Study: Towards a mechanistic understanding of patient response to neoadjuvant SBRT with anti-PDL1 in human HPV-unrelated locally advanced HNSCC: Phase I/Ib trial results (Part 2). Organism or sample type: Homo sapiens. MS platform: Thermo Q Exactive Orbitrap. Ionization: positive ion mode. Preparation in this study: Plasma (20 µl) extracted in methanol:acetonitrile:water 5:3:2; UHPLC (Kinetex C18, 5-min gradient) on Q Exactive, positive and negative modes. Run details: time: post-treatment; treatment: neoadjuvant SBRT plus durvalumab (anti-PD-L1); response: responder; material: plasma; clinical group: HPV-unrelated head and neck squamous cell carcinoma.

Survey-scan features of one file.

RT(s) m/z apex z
66 90.507 2.5e5 -
66 176.953 1.7e5 -
66 125.986 1.5e5 -
66 153.066 1.0e5 -
66 213.983 5.9e4 -
66 337.014 5.1e4 -
66 99.080 3.8e4 -
66 333.914 3.3e4 -
66 195.138 3.0e4 -
66 198.053 2.8e4 -
66 134.972 3.6e5 -
66 154.967 1.1e5 -
66 218.139 1.1e5 -
66 125.972 8.6e4 -
66 100.957 5.4e4 -
66 531.922 3.6e4 -
66 305.018 3.1e4 -
66 227.200 3.0e4 -
66 117.959 2.8e5 -
66 201.972 2.3e4 -
67 229.055 7.5e4 -
67 139.087 3.4e4 -
67 144.043 2.7e4 -
67 91.507 2.6e4 -
67 96.044 3.2e4 -
68 132.531 2.1e5 -
68 171.034 1.1e5 -
68 98.014 9.8e4 -
68 109.022 6.3e4 -
68 181.014 2.0e5 -
68 201.008 1.8e5 -
68 215.983 1.4e5 -
68 242.034 8.8e4 -
68 222.081 4.7e4 -
68 125.964 4.6e4 -
68 266.086 4.1e4 -
68 181.072 4.1e4 -
68 101.011 3.6e4 -
68 99.014 3.3e4 -
68 143.107 2.5e4 -
68 223.988 2.9e5 -
68 227.010 2.1e5 -
68 226.012 2.0e5 -
68 113.017 1.9e5 -
68 503.890 1.2e5 -
68 228.007 8.2e4 -
68 217.979 8.1e4 -
68 224.011 7.4e4 -
68 133.930 6.5e4 -
68 334.911 4.9e4 -
68 125.096 3.6e4 -
68 215.128 3.2e4 -
68 172.018 2.9e4 -
69 195.993 3.5e5 -
69 216.981 3.4e5 -
69 167.013 2.3e5 -
69 161.970 1.6e5 -
69 218.978 1.3e5 -
69 143.981 1.2e5 -
69 169.977 1.1e5 -
69 183.010 8.3e4 -
69 152.995 7.8e4 -
69 150.996 6.8e4 -
69 153.993 6.0e4 -
69 119.957 4.7e4 -
69 199.001 4.6e4 -
69 139.018 4.1e4 -
69 232.980 3.9e4 -
69 251.074 3.8e4 -
69 129.055 3.5e4 -
69 253.074 3.0e4 -
69 755.703 2.9e4 -
69 127.087 2.5e4 -
69 224.076 4.7e5 -
69 486.864 2.8e5 -
69 266.123 1.1e5 -
69 83.068 7.2e4 -
69 165.983 6.4e4 -
69 138.995 5.9e4 -
69 344.014 4.3e4 -
69 126.055 3.2e4 -
69 79.042 3.7e5 -
69 99.014 7.0e4 -
69 72.044 3.1e4 -
69 219.019 3.0e4 -
69 184.026 2.2e4 -
70 81.053 1.7e5 -
70 120.102 4.8e4 -
70 179.093 4.7e4 -
70 223.080 4.6e4 -
70 166.991 4.1e4 -
70 197.992 3.5e4 -
70 241.216 3.1e4 -
70 160.097 2.7e4 -
70 119.014 2.6e4 -
71 252.071 3.4e5 -
71 254.067 3.0e4 -
71 167.999 4.0e5 -
71 141.994 3.2e5 -
71 199.015 2.8e5 -
